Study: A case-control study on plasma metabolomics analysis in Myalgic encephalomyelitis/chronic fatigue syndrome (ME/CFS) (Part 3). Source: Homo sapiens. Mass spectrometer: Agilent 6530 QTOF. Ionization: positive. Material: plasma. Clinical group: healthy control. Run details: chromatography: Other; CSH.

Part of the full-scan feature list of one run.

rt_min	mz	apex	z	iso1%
3.33	835.582	3.1e3	-	-
3.33	269.247	2.9e3	-	-
3.33	549.420	2.8e3	-	-
3.33	472.407	2.5e3	-	-
3.33	136.075	2.4e3	-	-
3.34	813.575	2.9e3	2	49
3.34	341.299	2.6e3	-	-
3.35	453.229	5.7e3	-	-
3.35	791.559	3.4e3	2	124
3.35	769.548	6.6e3	1	57
3.35	228.207	5.6e3	-	-
3.35	267.254	5.5e3	-	-
3.35	331.284	3.5e3	-	-
3.35	446.408	2.4e3	-	-
3.36	303.304	4.6e3	-	-
3.36	242.224	3.8e3	-	-
3.36	138.124	3.2e3	-	-
3.36	592.942	2.6e3	-	-
3.37	747.531	9.7e3	2	87
3.37	228.105	3.3e3	-	-
3.37	1194.903	2.4e3	1	92
3.38	606.468	7.1e3	2	113
3.38	165.111	3.7e3	-	-
3.38	521.890	2.6e3	-	-
3.39	573.927	2.5e3	-	-
3.39	1388.980	2.4e3	-	-
3.39	411.338	2.4e3	-	-
3.39	352.249	3.3e3	-	-
3.40	1344.958	3.1e3	-	-
3.41	1300.921	4.1e3	-	-
3.42	1257.904	3.4e3	-	-
3.42	560.945	2.5e3	-	-
3.43	429.239	4.1e3	-	-
3.44	691.418	7.3e3	1	54
3.44	1212.874	5.7e3	1	76
3.44	635.486	5.3e3	2	61
3.44	437.337	4.7e3	-	-
3.44	466.386	2.6e3	-	-
3.44	521.893	2.5e3	-	-
3.44	1252.938	2.5e3	-	-
3.45	1168.849	7.8e3	1	78
3.45	283.262	2.9e3	-	-
3.45	508.863	2.8e3	-	-
3.45	167.105	2.5e3	-	-
3.46	610.432	3.6e3	1	43
3.46	239.152	3.6e3	-	-
3.47	458.417	7.0e3	-	-
3.47	146.154	4.9e3	-	-
3.47	472.433	2.8e3	-	-
3.48	1124.820	1.0e4	1	76
3.49	466.406	7.5e3	-	-
3.49	566.945	5.9e3	-	-
3.49	416.340	3.5e3	-	-
3.49	592.954	2.5e3	-	-
3.49	269.251	2.3e3	-	-
3.49	560.951	3.5e3	-	-
3.49	123.083	3.5e3	-	-
3.49	331.282	3.1e3	-	-
3.50	125.104	9.8e3	-	-
3.50	436.331	7.5e3	-	-
3.50	323.196	3.9e3	-	-
3.50	166.103	3.5e3	-	-
3.50	530.907	2.4e3	-	-
3.51	664.507	6.6e3	2	101
3.51	453.226	5.2e3	-	-
3.51	214.089	3.4e3	-	-
3.52	373.330	8.5e3	-	-
3.52	506.401	6.9e3	-	-
3.52	390.353	6.4e3	-	-
3.52	395.312	5.2e3	-	-
3.52	350.303	4.2e3	-	-
3.52	426.199	3.7e3	-	-
3.52	417.362	3.5e3	-	-
3.52	460.431	3.1e3	-	-
3.52	474.446	3.0e3	-	-
3.52	242.226	2.5e3	-	-
3.53	162.113	2.9e3	-	-
3.53	302.151	2.6e3	-	-
3.54	410.470	7.8e3	-	-
3.54	359.314	6.2e3	-	-
3.54	418.363	3.2e3	-	-
3.55	409.376	5.5e3	-	-
3.55	496.482	5.1e3	1	39
3.55	548.926	4.7e3	-	-
3.55	258.100	3.7e3	-	-
3.55	166.099	3.7e3	-	-
3.55	272.259	3.3e3	-	-
3.55	206.092	3.1e3	-	-
3.56	200.074	5.0e3	-	-
3.56	461.364	4.7e3	-	-
3.58	451.459	7.0e3	-	-
3.58	693.528	6.5e3	2	61
3.58	764.577	2.3e3	1	56
3.59	364.356	1.0e4	1	30
3.59	267.255	4.5e3	-	-
3.59	138.906	2.4e3	-	-
3.60	228.208	8.7e3	-	-
3.60	214.192	6.4e3	-	-
3.60	502.822	2.9e3	-	-
3.60	536.913	2.8e3	-	-
